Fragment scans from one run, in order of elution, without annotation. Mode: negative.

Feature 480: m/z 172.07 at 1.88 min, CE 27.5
154.03,1.000
172.04,0.222

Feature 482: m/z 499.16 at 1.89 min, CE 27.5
179.01,0.033
210.09,0.034
226.05,0.091
254.08,0.125
272.04,1.000
273.16,0.047
370.14,0.024
481.22,0.029

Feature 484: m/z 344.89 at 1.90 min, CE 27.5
170.99,0.202
172.13,1.000
300.18,0.037
327.18,0.022

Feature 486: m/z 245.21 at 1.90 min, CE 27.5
74.00,0.050
129.09,0.051
170.13,0.061
173.02,1.000
174.09,0.038
227.04,0.191
228.09,0.026

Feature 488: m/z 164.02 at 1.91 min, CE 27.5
147.03,1.000
163.99,0.345

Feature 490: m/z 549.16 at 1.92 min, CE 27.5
179.05,0.021
189.99,0.304
192.02,0.146
196.05,0.245
238.07,0.058
284.05,0.045
309.02,0.048
310.04,0.244
327.21,0.020
340.19,0.024
343.20,0.130
352.11,0.501
353.12,0.096
354.13,0.438
358.16,0.696
387.03,1.000
388.18,0.023
428.98,0.025
446.20,0.025
490.25,0.054

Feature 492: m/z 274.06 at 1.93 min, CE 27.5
192.00,0.056
194.18,1.000
195.07,0.041

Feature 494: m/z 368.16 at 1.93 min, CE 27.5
127.14,0.028
147.12,0.051
154.00,0.035
164.16,1.000
165.14,0.057
180.94,0.073
201.72,0.025
205.92,0.047
223.09,0.032
225.40,0.029
231.09,0.054
236.74,0.027
240.84,0.057
247.17,0.042
251.59,0.025
259.06,0.922
264.95,0.028
281.06,0.090
284.35,0.027
285.09,0.121
287.12,0.871
288.21,0.250
289.08,0.044
293.13,0.097
297.32,0.050
305.26,0.027
307.21,0.038
308.06,0.059
323.03,0.199
324.11,0.060
325.07,0.069
334.99,0.050
335.97,0.026
348.98,0.070
350.03,0.105
351.20,0.510

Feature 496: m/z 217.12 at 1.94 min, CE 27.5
79.89,0.075
80.92,0.146
96.94,0.038
137.00,1.000
137.94,0.095
216.95,0.115

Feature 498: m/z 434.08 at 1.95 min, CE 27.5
192.01,0.297
193.06,0.036
241.00,1.000
241.99,0.071
272.09,0.021
354.11,0.697
355.17,0.109

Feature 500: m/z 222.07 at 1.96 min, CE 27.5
178.08,1.000

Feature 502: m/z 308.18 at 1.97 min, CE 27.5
114.01,1.000
114.96,0.025
175.12,0.024
193.08,0.123
203.06,0.029
204.13,0.022
217.03,0.032
217.88,0.020
262.99,0.026
264.10,0.054
277.16,0.020
289.10,0.038
290.13,0.043

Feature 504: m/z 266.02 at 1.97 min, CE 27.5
133.93,1.000
205.19,0.023
222.11,0.064

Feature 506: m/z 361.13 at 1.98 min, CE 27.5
167.03,0.153
187.99,0.047
195.14,0.103
199.15,0.030
221.09,0.285
222.09,0.064
223.15,0.055
235.13,0.209
237.07,1.000
238.12,0.103
239.88,0.060
241.23,0.081
242.00,0.232
246.21,0.052
254.07,0.039
258.80,0.040
262.27,0.059
272.25,0.042
274.16,0.292
279.31,0.084
280.13,0.107
280.91,0.373
285.29,0.061
293.25,0.065
296.15,0.067
299.17,0.105
300.23,0.046
301.12,0.068
316.21,0.332
317.16,0.590
318.17,0.178
342.17,0.400
343.16,0.284
343.99,0.167
346.07,0.179
358.27,0.053

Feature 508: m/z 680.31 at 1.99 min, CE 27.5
194.07,0.073
221.12,0.136
280.97,0.039
323.12,0.038
340.88,0.045
383.12,0.297
384.05,0.036
407.14,0.118
425.17,0.042
485.06,1.000
486.21,0.133
586.03,0.037
662.17,0.027
663.16,0.061
671.80,0.033

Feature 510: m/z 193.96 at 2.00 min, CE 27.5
106.02,0.026
121.03,0.113
138.95,0.027
148.93,1.000
150.02,0.096
151.04,0.034
165.46,0.028
166.12,0.085
179.07,0.350
194.09,0.877

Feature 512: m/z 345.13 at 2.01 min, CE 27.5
263.14,0.112
265.08,1.000
266.09,0.083

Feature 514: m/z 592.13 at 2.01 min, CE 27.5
176.10,0.046
192.10,0.030
193.04,0.163
237.08,0.869
239.05,0.074
354.11,0.148
401.09,0.042
471.31,0.040
516.18,0.024
533.10,1.000
557.18,0.028
573.30,0.068
574.17,0.060
575.12,0.041

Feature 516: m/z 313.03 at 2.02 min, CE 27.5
233.06,1.000
234.13,0.135
268.04,0.024

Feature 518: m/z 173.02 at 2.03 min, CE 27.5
79.98,0.055
92.99,0.233
93.95,0.021
109.02,0.028
111.03,0.007
128.08,0.007
129.02,0.016
130.98,0.022
145.98,0.239
147.04,0.021
153.95,0.072
154.97,0.021
172.98,1.000

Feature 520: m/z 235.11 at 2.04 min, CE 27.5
73.95,0.077
159.95,1.000
160.98,0.048
191.03,0.589
192.13,0.039

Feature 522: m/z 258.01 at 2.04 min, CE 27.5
80.85,0.072
177.96,1.000
179.05,0.087

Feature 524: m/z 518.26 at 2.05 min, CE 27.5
194.08,1.000
195.06,0.043

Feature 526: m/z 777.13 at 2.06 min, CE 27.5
258.07,1.000
518.15,0.030

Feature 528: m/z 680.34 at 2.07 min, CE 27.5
194.04,0.103
221.05,0.130
280.89,0.025
305.19,0.023
322.99,0.067
338.15,0.073
340.89,0.046
383.20,0.201
384.27,0.034
407.07,0.471
408.28,0.054
409.26,0.045
425.18,0.030
485.07,1.000
486.13,0.161
634.92,0.024
662.17,0.048

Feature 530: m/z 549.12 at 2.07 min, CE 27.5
190.11,0.234
192.10,0.162
196.00,0.188
238.10,0.076
284.02,0.071
309.13,0.036
310.21,0.144
326.23,0.028
327.34,0.030
328.24,0.033
340.03,0.037
343.24,0.278
352.02,0.367
353.16,0.118
354.26,0.777
358.15,1.000
359.12,0.055
387.05,0.761
388.16,0.038
446.16,0.069
490.20,0.097
502.23,0.023
507.28,0.036
530.85,0.060

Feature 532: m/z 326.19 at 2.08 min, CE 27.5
101.00,0.021
160.88,0.028
164.07,0.166
205.91,0.025
236.10,1.000
248.03,0.022
265.96,0.064
278.02,0.532
308.19,0.046

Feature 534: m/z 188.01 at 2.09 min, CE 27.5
144.09,1.000

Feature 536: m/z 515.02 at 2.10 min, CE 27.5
164.10,0.053
187.91,1.000
236.09,0.128
278.10,0.043
326.02,0.773

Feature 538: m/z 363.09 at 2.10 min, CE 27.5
205.04,0.024
207.10,0.030
222.07,0.096
237.01,1.000
238.16,0.133
268.19,0.028
281.02,0.053
283.14,0.119

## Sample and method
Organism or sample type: Rattus norvegicus
MS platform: Thermo Q Exactive Orbitrap
Preparation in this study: Brain hemisphere flash frozen in liquid nitrogen; reversed phase ACE Excel 2 C18-PFP column (100 x 2.1 mm, 2 um); Thermo Q Exactive Orbitrap, positive and negative modes.
Sample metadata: material: brain tissue; method: negative mode, reversed phase C18-PFP; chromatography: Reversed phase; ACE Excel 2 C18-PFP (100 x 2.1mm, 2um)
Study: Cocaine administration and withdrawal
